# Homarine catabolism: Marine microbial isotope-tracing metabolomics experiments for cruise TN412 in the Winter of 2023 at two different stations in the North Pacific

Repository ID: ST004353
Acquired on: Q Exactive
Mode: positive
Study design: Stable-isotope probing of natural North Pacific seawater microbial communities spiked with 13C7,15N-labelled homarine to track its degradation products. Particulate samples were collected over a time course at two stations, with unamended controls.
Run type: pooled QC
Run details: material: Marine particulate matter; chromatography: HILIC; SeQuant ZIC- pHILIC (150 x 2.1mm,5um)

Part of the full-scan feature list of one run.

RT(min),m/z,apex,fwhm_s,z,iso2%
0.04,109.102,3.5e5,6,-,-
0.04,83.086,3.4e5,5,-,-
0.04,105.070,1.7e5,5,-,-
0.04,257.248,1.3e5,5,-,-
0.04,170.027,1.1e5,6,-,-
0.04,149.045,1.0e5,5,-,-
0.04,71.087,9.3e4,8,-,-
0.06,145.122,2.6e5,6,-,-
0.06,107.086,2.4e5,6,-,-
0.06,136.022,2.3e5,6,-,-
0.06,149.023,2.2e5,9,-,-
0.06,127.112,2.2e5,6,-,-
0.06,151.112,1.7e5,6,-,-
0.06,135.117,1.7e5,5,-,-
0.06,119.086,1.7e5,6,-,-
0.06,111.117,1.6e5,6,-,-
0.06,137.133,1.5e5,5,-,-
0.06,121.029,1.5e5,5,-,-
0.06,123.117,1.4e5,6,-,-
0.06,169.122,1.4e5,5,-,-
0.06,159.138,1.3e5,5,-,-
0.06,97.102,1.3e5,5,-,-
0.06,105.034,1.1e5,5,-,-
0.06,171.138,1.1e5,5,-,-
0.06,155.107,9.8e4,6,-,-
0.06,139.039,9.4e4,5,-,-
0.06,184.043,8.6e4,6,-,-
0.06,208.043,8.0e4,5,-,-
0.06,167.107,6.4e4,6,-,-
0.06,159.011,6.2e4,3,-,-
0.06,298.082,4.7e4,4,-,-
0.06,185.154,4.3e4,5,-,-
0.07,171.174,4.9e4,4,-,-
0.07,229.143,4.4e4,6,-,-
0.07,217.097,4.3e4,5,-,-
0.07,185.117,3.8e4,5,-,-
0.07,142.001,3.2e4,5,-,-
0.09,228.069,2.4e5,8,-,-
0.09,226.053,6.3e4,6,-,-
0.10,112.087,2.6e5,22,-,-
0.10,102.055,2.3e5,3,-,-
0.10,68.050,1.7e5,6,-,-
0.10,116.017,9.0e4,6,-,-
0.12,117.066,2.6e5,6,-,-
0.12,97.077,2.2e5,4,-,-
0.12,101.108,2.0e5,3,-,-
0.12,89.071,1.2e5,4,-,-
0.12,109.076,9.1e4,5,-,-
0.13,823.294,2.3e5,12,-,-
0.13,100.051,2.3e5,8,-,-
0.13,895.785,1.9e5,16,-,-
0.13,365.104,1.9e5,11,-,-
0.13,697.321,1.9e5,9,-,-
0.13,292.876,1.8e5,13,-,-
0.13,622.357,1.5e5,7,-,-
0.13,572.821,1.5e5,5,-,-
0.13,602.850,1.3e5,6,-,-
0.13,102.067,1.2e5,9,-,-
0.15,134.118,1.0e5,5,-,-
0.15,678.783,9.7e4,6,-,-
0.16,764.740,3.6e5,13,-,-
0.16,369.135,3.0e5,25,-,-
0.16,802.784,2.6e5,10,-,-
0.16,107.967,2.0e5,14,-,-
0.16,593.330,2.0e5,6,-,-
0.16,509.848,1.7e5,15,-,-
0.16,528.888,1.6e5,9,-,-
0.16,677.813,1.5e5,19,-,-
0.16,866.759,1.5e5,7,-,-
0.16,119.069,1.1e5,15,-,-
0.16,719.302,8.5e4,8,-,-
0.16,635.321,8.3e4,9,-,-
0.18,342.887,2.7e5,29,-,-
0.18,645.811,2.6e5,7,-,-
0.18,885.294,2.4e5,8,-,-
0.18,397.166,2.4e5,24,-,-
0.18,771.784,2.2e5,12,-,-
0.18,873.803,2.0e5,12,-,-
0.18,403.877,2.0e5,4,-,-
0.18,531.826,1.9e5,6,-,-
0.18,706.339,1.8e5,6,-,-
0.18,410.161,1.8e5,8,-,-
0.18,594.803,1.8e5,8,-,-
0.18,832.313,1.8e5,9,-,-
0.18,812.805,1.7e5,10,-,-
0.18,170.950,1.6e5,52,-,-
0.18,320.905,1.6e5,28,-,-
0.18,761.794,1.3e5,11,-,-
0.18,404.887,1.2e5,41,-,-
0.18,160.133,1.1e5,13,-,-
0.18,815.748,1.1e5,9,-,-
0.18,896.286,9.6e4,7,-,-
0.20,605.793,2.6e5,11,-,-
0.20,698.766,2.2e5,17,-,-
0.20,854.795,1.8e5,12,-,-
0.20,637.792,1.3e5,28,-,-
0.20,88.096,1.1e5,6,-,-
0.20,316.189,7.1e4,7,-,-
0.21,465.853,2.2e5,17,-,-
0.21,553.815,2.0e5,18,-,-
